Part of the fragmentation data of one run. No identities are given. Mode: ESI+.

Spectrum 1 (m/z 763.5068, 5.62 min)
Major [>40%]: [393.2242	291.1553]
Moderate [10-40%]: [394.2272	223.1298]
Minor [<10%]: [292.1615	347.2165	395.2349	289.1739	224.1305	335.1837	375.2138	348.2198	317.1728	761.4190	333.2057	318.1796	417.2136	249.1423	251.1255	225.1349	411.2159	231.1355]

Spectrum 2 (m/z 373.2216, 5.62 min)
Major [>40%]: [371.1813	287.1256]
Moderate [10-40%]: [359.2089	321.2385	329.1697	149.0939	249.1825	135.1154	301.1761	195.1146	218.1622	275.2007	275.1216	188.0744	357.2053	371.2855	235.1329	317.1623	322.2408	111.1201	289.1325	223.1283	288.1237	187.0746	140.0686	236.1350	331.2674	147.1170]

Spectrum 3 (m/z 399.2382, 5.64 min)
Major [>40%]: [167.0676	379.2401	299.1615	313.1430	151.0752	314.1395	348.2542	315.1535	207.0957	231.1371	225.1332	199.0725	361.2349	362.2347	147.0794	351.1793	135.1079	305.2167	105.0689	258.1385	363.2540	131.0977	161.0958	233.1488	281.1152	243.1598	305.1298	383.2184]

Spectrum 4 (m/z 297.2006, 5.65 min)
Major [>40%]: [249.1469	223.1673	187.1104	109.0994	177.1289	135.1197	257.2479]
Moderate [10-40%]: [205.1227	169.0959	111.0781	231.1325	107.0485	295.1483	235.1311	149.1321	105.0675	137.1098	188.1208	295.1884	123.1117	213.1201	170.1066	206.1221	125.1002	167.0861	203.1541	235.1738	250.1542]

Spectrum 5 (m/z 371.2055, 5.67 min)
Major [>40%]: [329.1697	317.1678	303.2265	275.1988	295.1841]
Moderate [10-40%]: [187.0729	236.1361	293.2084	109.0988	149.0927	276.1989	294.1622	343.1915	257.1906	107.0981	351.3956	99.0465	201.1198	247.1449	162.1128	168.0650	173.0993	290.1825	135.1155	181.1073	265.0784	148.0429	122.0717]

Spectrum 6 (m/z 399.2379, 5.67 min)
Major [>40%]: [315.1581	363.2493	199.0719	313.1415	299.1608	167.1041	346.2427	269.1457	345.2398	155.0810	145.0984	171.0671	193.0797	177.0921]
Moderate [10-40%]: [328.6803	251.1750	355.1818	95.0513	135.0831	111.0824	157.1248	173.1333	193.1184	211.0667	314.1364	136.1212	205.0760	274.1107]

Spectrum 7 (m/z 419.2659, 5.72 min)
Major [>40%]: [315.1552	417.2242]
Moderate [10-40%]: [287.1610	359.2209	233.1227	316.1607	251.1581	261.1431	266.0772	193.0795	219.0945	401.2264	383.2143	293.1698	376.2129	403.2632	357.2026	283.1407	165.0729	291.1186	259.1195	157.1048	284.0858	351.1643	316.2451	220.1508	266.1227	189.1255]

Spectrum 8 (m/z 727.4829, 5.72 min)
Major [>40%]: [375.2136]
Moderate [10-40%]: [377.2293	376.2159	329.1699	393.2239	331.1893]
Minor [<10%]: [378.2334	317.1741	187.0729	363.2484	373.1962	361.2330	249.1468	330.1758	291.1560	359.2165	332.1900	362.2455	318.1741	357.2020	223.1281	201.0832	358.2138	271.1649	394.2267	265.1432	360.2219	188.0780]

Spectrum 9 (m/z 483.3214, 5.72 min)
Major [>40%]: [168.0572	481.2537	161.0933	425.2186	159.1116	391.1245	209.0765	186.1010	307.1563	263.2025	379.1936	114.0891	284.0825	201.1452	121.0996	141.0690	152.1165	198.0947	376.2157	295.1870	353.2333	481.3136	404.2318	417.1892	130.1561	139.0342	301.1385	316.0647]

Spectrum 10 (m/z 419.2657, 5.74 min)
Major [>40%]: [287.1612	417.2244	291.1173	251.1577	315.1549	247.1246	401.2224	383.2177	234.1150	375.2101	233.1160]
Moderate [10-40%]: [316.1565	333.1673	235.0902	404.2419	222.1186	359.2148	235.1280	315.1933	386.1891	237.1034	264.1340	403.2410	137.0235	182.0592	368.2541	281.1718	292.1723]

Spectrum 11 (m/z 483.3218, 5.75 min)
Major [>40%]: [122.0673	419.2321	182.1183	245.0999	315.1207	143.0875	164.0670	441.2233	219.1362	147.0832	325.1326	377.7186	390.1530	414.3002	275.1546	357.2691	401.2366	465.2846	191.0993	199.1463	261.1917	377.1657	481.2763	149.0932	155.9893	312.0935	293.0948	209.1570]

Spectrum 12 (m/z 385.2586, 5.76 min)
Major [>40%]: [193.1217	235.1351	383.2156	169.1218	219.0977]
Moderate [10-40%]: [241.1191	271.1717	151.0736	165.0908	133.1004	319.2206	334.2088	135.0807	307.1831	367.0280	189.1281	179.1442	357.7056	211.0724	341.2303	117.0735	191.1406	219.1670	220.1048	291.1682	356.1904	276.0301	353.6897]

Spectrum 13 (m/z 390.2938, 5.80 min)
Major [>40%]: [333.2019]
Moderate [10-40%]: [249.1463	263.1584	273.1459	223.1285]
Minor [<10%]: [193.1183	388.2544	194.1254	249.1019	133.0990	153.0900	287.1636	241.1592	247.1625	335.2253	347.1850	305.2467	375.2125	137.0678	159.0463	387.2460	343.2203	119.0845	169.1199	156.9961	158.9761	170.1325	147.0856]

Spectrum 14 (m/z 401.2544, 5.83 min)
Major [>40%]: [399.2123	355.1862	315.1568	273.1068]
Moderate [10-40%]: [363.2451	316.1601	386.2470	231.1345	267.0887	135.0414	353.1725	357.2016	354.1776	135.1223	193.1210	234.1190	249.1133	105.0709	175.1579	332.9584	155.1082	329.2685	209.0793	362.2740	344.2031	153.1269	220.1064	238.1156]

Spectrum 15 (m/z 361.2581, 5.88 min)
Major [>40%]: [359.2193]

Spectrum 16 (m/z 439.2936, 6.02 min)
Major [>40%]: [375.2089	437.2318	437.1898	165.1213	333.2008	361.1951	171.0733	178.0908	293.0911	297.0735	135.0043	168.0725]
Moderate [10-40%]: [257.1072	200.0908	296.1379	177.1599	223.1369	341.1711	128.0621	204.1080	287.1527	173.0912	214.9962	305.0530	307.1830	423.2312	109.0986	183.0619]

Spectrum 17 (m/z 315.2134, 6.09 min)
Major [>40%]: [313.1754	255.0904	253.0959	215.1071	217.1391	205.1185	117.0682	221.1593	172.0717	281.1402]
Moderate [10-40%]: [313.1206	160.0844	233.0695	237.1706	287.0737	171.0629	301.1761	298.1894	159.1215	195.0311	215.1392	106.0748	191.1047	153.0874	159.0813	199.1446	223.1369	280.1248]

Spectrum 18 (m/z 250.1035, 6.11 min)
Major [>40%]: [135.1156	163.1122	227.1080	133.1034	210.1078	110.0381	158.0589	218.1016]
Moderate [10-40%]: [198.0664	248.2031	101.8545	117.0799	93.0768	105.0691	109.0675	119.0823	140.0496	172.0847	209.0993	184.0973	121.0997	193.1154	196.0941	200.0908	230.0957	147.1120	185.1275	240.0447]

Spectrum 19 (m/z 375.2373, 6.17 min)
Major [>40%]: [253.1381	373.2342	223.1300	249.1439	360.2243	331.1856	191.1059	361.2308]
Moderate [10-40%]: [291.1543	194.1272	189.0849	302.1853	117.0676	267.1581	313.1803	373.1938	217.1432	143.0822	237.1417	319.1873	277.2199	209.1140	234.1564	372.7406	250.1469	323.2533	177.0912	145.1011]

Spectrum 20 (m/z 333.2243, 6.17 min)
Major [>40%]: [289.1770	273.1461	287.1602	253.0996	319.2257	288.1601	245.1868	331.2602	173.1332]
Moderate [10-40%]: [197.1007	163.0734	246.1517	206.1224	151.0715	161.0993	215.1435	133.0598	197.1292	243.2079	201.1252	229.1909	247.1299	211.1494	315.1910	147.0782	101.0003	331.2174	272.0699]

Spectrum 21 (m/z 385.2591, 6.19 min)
Major [>40%]: [383.2180]
Minor [<10%]: [109.1090	209.1596	139.0785	203.9686	190.0331	356.2086	149.0662	231.1176	371.2637	278.1231	162.0339	257.1930	382.2487	232.1346	97.0639	243.0321	295.1454	177.0141	180.0747	200.1470	245.1089	300.1580	347.2604	173.0964	181.0828	243.1500	253.1030]

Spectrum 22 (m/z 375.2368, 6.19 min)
Major [>40%]: [253.1391	291.1547	359.2161	323.2562	277.2141	223.1296	305.2436	191.1047	360.2245	289.1746]
Moderate [10-40%]: [373.2324	189.0885	249.1420	373.1965	233.1543	133.0612	331.1862	147.0781	361.2286	275.1552	235.1256	324.2664	234.1588	259.2043	290.1785	267.1568	334.2382	149.0527]

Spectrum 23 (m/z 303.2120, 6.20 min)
Major [>40%]: [301.1389]
Moderate [10-40%]: [301.1727	161.1301	301.2112	269.0682	82.0958	185.1273	195.1115	241.0909	95.0841	131.0884	270.0811	96.0861	147.1113	173.0937	85.0813	215.1420	223.1311	91.0528	145.0962	241.1959	157.1046	175.0708	259.1627	265.1394	117.0712	205.1013	261.1205]

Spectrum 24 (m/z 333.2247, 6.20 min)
Major [>40%]: [273.1452	287.1606	331.2622]
Moderate [10-40%]: [285.2186	289.1764	247.1678	315.1927	185.0948	206.1268	177.1253	267.2054	235.1308	274.1557	149.0949	133.1034	319.2265	157.1016	119.0837	129.0688	123.0400	173.0979	145.0603	123.0783	161.0939	105.0667	131.0847	275.2015	272.1365]

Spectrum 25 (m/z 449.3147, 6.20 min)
Major [>40%]: [447.2687	431.2772	223.1308	401.2608	401.2224	446.2526	208.0788	121.1060	153.1218]
Moderate [10-40%]: [125.0221	317.1441	430.2389	345.2066	359.1479	405.2788	225.0810	239.0900	364.2914	379.2472	398.6570	256.1759	359.2202	385.2365	415.9416	235.1642	371.2714	240.1339	269.0584]

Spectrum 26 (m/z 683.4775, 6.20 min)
Major [>40%]: [347.2204	223.1337	359.2151	333.1977	401.2342	377.2256	333.1250	360.2165]
Moderate [10-40%]: [328.1496	680.4884	147.1240	363.2110	380.2438	315.2050	147.0797	301.1552	165.1237	273.1903	489.2538	261.1431	147.0443	197.0994	419.2361	681.3513	239.1328	409.1794	199.1123	404.2631]

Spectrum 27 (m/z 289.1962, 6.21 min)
Major [>40%]: [273.2133	163.1128	287.3127]
Moderate [10-40%]: [144.0994	287.1995	154.0489	287.1597	211.0690	271.1689	245.1554	161.1333	213.0831	255.1766	142.0796	146.1214	257.0907	269.0670	188.0984	191.1401	287.1174	159.1313	161.1011	184.1186	221.1108	153.0865	211.1470	252.1150	212.1284]

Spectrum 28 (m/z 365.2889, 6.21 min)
Major [>40%]: [363.2477]
Moderate [10-40%]: [363.2130	301.2177	347.2545	319.2210	105.0676	317.2197	346.2461]
Minor [<10%]: [165.1249	143.0839	299.1972	241.1926	187.1460	300.2046	145.1009	257.1874	289.1785	149.0943	177.0907	215.1049	285.2258	320.2238	329.2471	155.1128	175.1049	240.1862	239.1849	151.1118]

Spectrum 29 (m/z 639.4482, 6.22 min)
Major [>40%]: [359.2171]
Moderate [10-40%]: [360.2215	361.2350	273.1438	363.1892	377.2311	363.2492	347.1791	375.2118	340.2046	290.1783	333.2039	349.2009	357.2021	290.1478	223.1333	203.1167	339.1593	161.1333	183.0993	394.2309	159.1142	279.1637	295.1315	99.0462	305.1360	231.1500	249.1467]

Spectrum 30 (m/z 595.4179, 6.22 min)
Major [>40%]: [375.2063	303.1944	347.1826	319.2363	181.0800	365.2595	315.1959	348.1877	205.0876	158.9682	380.2745	181.8574	121.0621	181.1309	359.2174	379.2411	188.0821	289.1734	321.2074	301.2206	347.2625	354.1418	361.1605	197.1011	225.0849	293.2236	304.1960	141.0520]

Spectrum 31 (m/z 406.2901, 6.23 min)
Major [>40%]: [303.1560	404.2459]
Moderate [10-40%]: [403.2482	359.2177	135.1151	387.2458	165.1253	223.1262	343.2212	221.1168	361.2324	137.0614	219.1357	245.1135	313.1694	295.2226	342.2190	347.1920	233.0418	187.1335	304.1550	136.0535	122.1087	286.1549	404.2847	236.1079	148.0885	175.0759]

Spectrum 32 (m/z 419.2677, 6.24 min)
Major [>40%]: [247.1295	291.1165	233.1129]
Moderate [10-40%]: [417.2235	385.2336	248.1345	167.0666	375.2115	263.1621	287.1597	234.1171	277.1756	237.1140	251.1611	317.1742	359.2166	361.2312	193.0849	333.1683	402.2280]
Minor [<10%]: [357.1996	207.0992	279.1226	387.2466	220.1028	275.1237	221.1084	401.2239]

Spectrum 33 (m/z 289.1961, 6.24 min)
Major [>40%]: [144.0997	287.1604	140.1058	287.3105	269.1876	271.2063	273.1538	273.2167	158.1193	211.0544	200.0764	113.0580	131.0882	211.1527	246.1971	273.1953	287.2836	103.0488	163.0689	253.1555	123.0782	160.0463	246.1315	146.1166	147.1193	90.8856	121.0976	128.0641]

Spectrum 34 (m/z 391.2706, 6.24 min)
Major [>40%]: [389.2526	305.1338	388.2559	304.1529	224.0946	331.2204	177.1421	291.1576	289.0572	181.0853	343.2336	121.0598	300.0610	103.0011	347.1807	131.0890	188.1174	234.1563	143.0823	267.2104	284.0983	334.6664	207.0922	123.0473	342.1954	373.2382	193.1565	195.1363]

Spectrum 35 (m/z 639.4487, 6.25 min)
Major [>40%]: [359.2171]
Moderate [10-40%]: [360.2184	393.2247	304.1910	636.4567	363.2474	223.1285	333.1968	181.1174	138.0687	197.0451	361.2263]
Minor [<10%]: [155.1053	165.0494	385.1902	275.1604	352.1708	249.1557	267.1478	289.1744	315.0915	333.0955	322.0709	233.1237	337.1866	472.2025	285.0753	303.1963]

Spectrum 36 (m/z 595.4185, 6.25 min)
Major [>40%]: [303.1921	315.1890	593.3551	316.1910	359.2151	375.2105]
Moderate [10-40%]: [347.1822	239.1260	376.2108	321.1644	331.1937	509.2764	195.0195	277.1115	338.7048	363.0954	205.0793	533.3728	320.1489	387.0566	541.2977	175.1101	266.1348	305.1741	593.3016	225.1564	165.1261	183.0292]

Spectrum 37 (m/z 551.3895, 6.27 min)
Major [>40%]: [549.3341	549.2905	465.2433	195.0944	275.1602	377.2252	358.1636	189.0820	377.2610	198.9940	259.1653	192.9352	428.3867	341.2216	415.2998	515.4861	548.8425	207.1122	260.1370	331.1703	348.1898	109.1025	425.2129	256.0576	291.1483	324.1884	525.2141	273.1141]

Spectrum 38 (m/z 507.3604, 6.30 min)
Major [>40%]: [505.2796	421.2168	505.3274	181.1037	211.1495	109.1024	461.1870	489.2347	171.0701	205.1292	190.0847	319.1539	402.1440	307.2036	286.1510	292.2151	423.2082	159.0732	275.0543	309.2579	424.1298	212.1367	223.1297	153.0253	207.0604	210.9355	314.1591	116.0610]

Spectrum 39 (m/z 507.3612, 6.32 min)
Major [>40%]: [155.0652	359.2137	437.2299	331.1892	377.2332	438.2447	233.0837	505.2740	159.0882	139.0475	435.2293	191.1058	318.1821	302.1806	149.0948	375.2222	205.1005	257.1059	335.2300	458.3585	122.0710	259.1257	267.1187	504.2830	260.1012	223.1240	111.0398	273.1863]

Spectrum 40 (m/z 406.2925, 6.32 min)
Major [>40%]: [403.2429	404.2475]
Moderate [10-40%]: [277.1336	387.2497	303.1542	275.1649	181.1236	307.1511	345.2395	388.2507	304.1546	261.1807	233.1080	359.2161	391.2827	119.0470	308.2402	363.1931	307.2302	375.1297	261.1477	293.2466	321.2386	221.1423	224.1388	342.2083	171.0778	205.1176]

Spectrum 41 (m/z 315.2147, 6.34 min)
Major [>40%]: [313.2063	205.2088	205.0862	129.0498	201.1667	269.2532	131.1084	313.1735	313.1877	185.1293	272.2132]
Moderate [10-40%]: [313.1349	202.1076	273.1794	181.0848	217.1980	277.1306	181.1062	187.1112	222.1648	247.1559	231.1387	249.1371	193.1228	199.1986	271.1603	290.0452	203.1387]

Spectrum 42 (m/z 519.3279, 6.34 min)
Major [>40%]: [473.2859	329.1730]
Moderate [10-40%]: [359.2145	358.2084	474.2873	357.2060	360.2234	475.3087]
Minor [<10%]: [193.1172	379.1813	451.2668	249.1497	335.2372	434.9722	315.2002	287.1581	516.3501	86.0308	187.0710	201.1525	237.1419	309.1702	147.0389	325.1738	131.0491	145.0980	331.1693	458.2519]

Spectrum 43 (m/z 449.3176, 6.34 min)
Major [>40%]: [239.0853	431.2726	447.2780]
Moderate [10-40%]: [446.2554	253.0852	237.1419	281.1510	307.1999	326.2729	177.0611	363.2917	389.0078	134.0504	107.0521	147.0433	446.8054	171.0986	432.2738	158.1057	306.0952	167.0903	254.1120	348.1965	383.2262	287.1952	354.0771	131.0878	318.1855]

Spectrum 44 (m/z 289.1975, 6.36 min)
Major [>40%]: [287.3132	158.1182	273.1793	273.2167]
Moderate [10-40%]: [278.1750	214.1090	207.1776	286.3122	184.0991	215.0593	101.0223	121.0748	165.0903	140.1054	116.0630	271.1745	159.1107	151.1086	183.0502	230.9617	133.0963	141.0657	147.0389	227.1638	123.0844	155.1073	207.1403	253.1263]

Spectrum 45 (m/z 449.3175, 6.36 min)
Major [>40%]: [447.2706	431.2742	446.2541	385.2372	127.0591]
Moderate [10-40%]: [347.2687	165.0898	302.1147	227.1098	246.1433	181.9615	387.2474	255.1058	111.0502	221.0776	257.1185	273.1859	432.3448	343.2051	107.9641	195.0273	342.1552	433.2970	346.1941	345.2019	155.0851	265.1383	135.1308]

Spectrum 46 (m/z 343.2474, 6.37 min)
Major [>40%]: [341.2080]
Moderate [10-40%]: [201.1499	155.1047]
Minor [<10%]: [133.1021	279.2359	249.2219	130.0827	199.0974	121.1011	267.1641	217.1246	311.6629	113.0577	233.1079	242.1261	185.1329	143.0914	175.1043	153.9892	169.1053	178.0740	117.0685	281.1904	109.0981	232.1124	239.0948	277.2245	341.1365]

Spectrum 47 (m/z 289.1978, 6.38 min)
Major [>40%]: [261.1932	209.1326	173.1112	213.1781	193.1268	97.1046	253.1926	148.9537	121.1097	129.9691	209.1125	232.1031	198.9934	267.1737	111.0459	146.1174	160.1291	199.1470	121.1273	206.1047	213.1548	274.2195	281.0565	287.3116	147.1129	271.1689	98.0580	223.1326]

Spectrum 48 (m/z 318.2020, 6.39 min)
Major [>40%]: [273.1843]
Moderate [10-40%]: [274.1893	316.1991]
Minor [<10%]: [247.1647	255.1660	123.1139	171.1192	119.0846	275.1989	193.1226	227.1775	58.9057	175.1184	281.2534	135.0834	248.1702	137.0576	204.0955	233.1594	105.0699	211.0594	159.1206	296.1191	185.0506	245.1824	251.1260	121.0725	147.0784]

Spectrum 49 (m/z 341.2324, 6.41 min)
Major [>40%]: [275.1996	155.1047	195.1360	201.1495	304.2384	293.2085]
Moderate [10-40%]: [339.1565	278.2179	127.1151	133.1042	214.1554	258.1979	301.0673	277.2162	147.1184	333.2104	305.2382	329.0822	196.0874	126.1074	161.0943	174.1377	98.9765	149.1339	257.1929	103.9209	139.0802	161.1326]

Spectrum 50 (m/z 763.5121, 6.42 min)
Major [>40%]: [393.2243	223.1293	275.1607	269.1347	289.1758]
Moderate [10-40%]: [401.2251	394.2263	318.1805	276.1628	363.2507	389.2610	387.2497]
Minor [<10%]: [233.1513	248.1714	224.1315	270.1395	283.1501	403.2460	290.1802	395.2330	347.1782	388.2538	419.2429	425.2243	233.1101	247.1667	275.1251	291.1777]

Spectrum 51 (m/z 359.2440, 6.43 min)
Major [>40%]: [357.2025]
Minor [<10%]: [277.2151	217.1215	189.0897	298.1969	133.0987	331.2228	181.0999	249.1560	218.1608	341.2024	315.1857	155.1117	213.1606	201.1461	205.1288	205.1562	291.2357	301.0052	231.2080	259.1985	316.2005	203.1385	207.1329	212.0841	267.1737]

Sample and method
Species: Cyanobacteria
MS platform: maXis
Study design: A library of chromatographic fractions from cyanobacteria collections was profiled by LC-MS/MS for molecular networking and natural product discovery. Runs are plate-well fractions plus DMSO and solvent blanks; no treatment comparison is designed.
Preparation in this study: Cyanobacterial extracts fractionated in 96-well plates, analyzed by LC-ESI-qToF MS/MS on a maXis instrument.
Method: LC-ESI-qToF MS/MS, maXis
Project: Cyanobacteria
